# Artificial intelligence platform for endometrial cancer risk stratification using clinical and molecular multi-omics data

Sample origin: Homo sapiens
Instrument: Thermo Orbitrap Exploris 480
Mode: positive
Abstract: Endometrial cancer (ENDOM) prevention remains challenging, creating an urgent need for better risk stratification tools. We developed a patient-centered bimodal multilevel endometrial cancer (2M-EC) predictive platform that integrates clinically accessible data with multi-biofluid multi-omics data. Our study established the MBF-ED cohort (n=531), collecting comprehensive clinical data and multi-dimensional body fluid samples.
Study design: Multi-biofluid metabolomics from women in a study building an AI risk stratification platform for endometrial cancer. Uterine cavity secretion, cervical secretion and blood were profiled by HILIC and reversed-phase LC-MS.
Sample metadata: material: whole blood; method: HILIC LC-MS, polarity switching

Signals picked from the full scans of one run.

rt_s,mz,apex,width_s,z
409,1194.993,6.7e6,11,-
409,796.958,6.5e6,15,2
409,301.026,9.7e6,22,1
409,383.029,9.0e6,9,1
410,104.107,5.5e7,7,1
410,296.066,1.9e7,6,-
410,465.032,8.5e6,9,1
410,661.973,7.4e6,15,-
411,292.960,8.4e7,34,1
411,785.981,1.9e7,15,-
411,271.003,1.1e7,22,-
411,352.005,6.9e6,19,-
411,547.035,6.2e6,8,-
411,220.067,6.2e6,9,-
411,743.976,1.4e7,14,-
412,456.966,4.0e7,17,-
412,374.963,2.9e7,34,-
413,187.999,1.8e7,21,-
413,144.985,1.2e7,40,-
413,268.991,7.2e6,5,-
414,1037.037,8.4e6,5,1
415,280.092,3.0e7,10,-
415,791.028,2.9e7,5,1
415,955.035,1.1e7,5,1
415,1060.998,6.4e6,6,1
415,381.013,1.4e8,5,1
415,463.016,9.4e7,5,1
415,545.019,8.0e7,5,1
415,627.022,7.0e7,5,1
415,709.025,4.9e7,5,1
415,732.986,1.9e7,5,1
415,873.031,1.9e7,5,1
415,896.992,1.3e7,6,1
415,978.995,8.5e6,6,1
416,359.031,1.3e8,5,1
416,814.990,1.7e7,6,1
416,739.037,1.2e7,4,1
416,650.983,1.1e7,5,1
416,695.073,1.0e7,4,1
416,673.091,8.5e6,4,1
416,503.009,7.2e6,5,1
416,903.043,6.4e6,4,1
417,337.049,1.2e8,5,1
417,315.067,7.6e7,5,1
417,421.005,2.0e7,5,1
417,717.055,1.2e7,4,1
417,585.011,6.7e6,6,1
419,226.988,2.4e7,41,-
419,726.936,1.6e7,14,-
419,808.939,1.6e7,12,1
419,644.933,1.5e7,16,-
419,890.942,1.3e7,5,-
419,972.945,7.9e6,6,1
419,743.976,6.8e6,3,-
421,574.936,9.1e6,5,-
421,656.940,8.0e6,5,-
421,738.945,6.5e6,5,1
421,279.044,6.1e6,22,-
423,164.921,6.3e7,5,-
423,246.924,2.3e7,5,-
423,328.927,2.2e7,5,1
423,410.930,1.3e7,5,1
423,301.038,7.5e6,26,-
423,286.916,6.0e6,5,-
423,492.932,1.1e7,5,1
423,142.939,8.7e6,5,-
427,128.953,1.2e8,31,-
427,496.958,9.5e6,21,-
427,279.056,8.8e6,18,-
427,578.961,6.8e6,18,-
428,257.075,7.6e6,18,-
429,480.927,1.3e7,21,1
429,332.952,9.4e6,21,1
429,750.897,7.4e6,13,1
429,832.900,6.6e6,16,-
429,414.955,6.6e6,21,-
430,562.930,1.3e7,20,1
430,668.894,7.7e6,15,1
431,128.953,1.1e8,7,-
431,316.921,1.7e7,20,-
431,250.949,1.3e7,21,1
431,144.927,9.2e6,21,-
431,520.919,6.3e6,14,-
431,586.891,6.1e6,15,-
431,398.924,1.4e7,21,-
434,274.911,7.4e6,13,-
434,438.916,6.6e6,15,1
434,356.913,6.2e6,13,-
434,234.918,6.1e6,13,-
439,478.994,1.3e7,3,1
439,403.007,1.2e7,3,-
439,560.997,6.1e6,3,-
440,359.044,4.5e7,3,1
440,396.990,2.7e7,3,1
440,381.026,2.3e7,3,-
440,199.069,7.0e6,15,-
440,156.077,6.5e6,3,-
441,337.062,1.0e8,4,1
441,375.008,5.6e7,3,1
441,689.081,1.9e7,4,1
441,177.087,1.2e7,3,-
441,711.063,9.3e6,3,-
441,132.065,8.0e6,3,-
441,673.116,7.3e6,3,-
441,651.135,1.3e7,3,1
441,727.028,8.3e6,9,-
442,315.079,3.0e9,7,1
442,667.099,4.7e7,8,1
442,629.152,1.8e7,6,1
442,235.093,1.5e7,8,-
442,705.046,1.8e7,8,-
442,335.037,1.1e7,7,-
442,997.137,1.1e7,7,1
443,645.117,1.1e8,7,1
443,114.055,1.4e7,5,-
443,86.060,1.1e7,5,-
444,293.098,2.6e9,5,1
444,331.044,4.1e8,8,1
444,623.135,2.7e8,5,1
444,661.082,2.3e8,6,1
444,160.060,2.1e8,5,1
444,132.066,6.8e7,5,1
444,247.093,3.3e7,5,1
444,991.120,3.1e7,5,1
444,1013.102,1.8e7,5,1
444,88.039,1.0e7,5,-
444,328.081,9.8e6,6,-
444,73.454,9.1e6,6,-
444,627.127,8.9e6,5,-
444,953.173,6.7e6,5,-
444,683.064,7.0e7,7,1
444,372.071,2.4e7,7,-
444,305.066,1.4e7,7,-
444,349.055,1.3e7,7,-
444,496.064,1.2e7,6,2
444,975.155,1.1e7,6,1
444,699.030,1.1e7,5,1
444,665.075,1.1e7,6,1
446,287.055,3.2e7,8,1
446,333.051,1.1e7,7,-
446,353.027,1.5e8,9,1
447,375.008,5.4e7,4,1
447,177.087,9.2e6,6,-
448,359.044,2.5e7,5,1
448,396.990,2.0e7,5,1
448,711.063,6.2e6,4,-
448,381.026,1.3e7,7,1
448,478.993,8.7e6,6,1
449,104.992,1.8e7,3,-
449,403.007,7.2e6,7,1
450,268.999,9.7e6,11,1
451,128.953,3.2e7,5,1
452,156.077,8.2e6,11,1
452,186.995,8.0e6,14,1
458,186.912,6.1e6,30,-
463,164.930,1.3e7,31,-
482,337.172,7.3e6,8,1
492,331.044,6.3e6,5,1
527,203.150,5.1e7,11,-
530,116.071,2.3e7,3,1
530,70.065,6.3e6,3,-
531,302.020,1.0e7,16,1
531,346.009,2.2e7,17,1
532,315.080,1.0e7,3,1
532,162.112,6.1e6,4,1
533,116.071,2.5e7,6,1
533,133.097,9.5e6,9,1
533,115.087,6.3e6,10,1
545,175.119,1.2e8,13,1
547,84.081,9.5e6,2,-
549,130.086,3.1e7,3,-
549,84.081,2.2e7,2,-
551,189.135,2.2e7,10,1
551,130.086,3.5e7,8,1
551,147.113,3.0e7,8,1
556,189.160,2.0e7,14,-
564,161.128,1.0e7,11,1
574,175.144,9.6e6,13,1
644,74.096,7.7e6,6,-
647,74.096,1.1e7,5,-
654,74.096,1.3e7,7,-
662,74.096,1.5e7,5,-
671,74.096,1.5e7,16,-
680,74.096,1.5e7,5,1
685,74.096,1.5e7,4,-
691,74.096,1.6e7,5,-
694,74.096,1.6e7,3,-
695,74.096,1.6e7,3,-
709,74.096,1.6e7,7,-
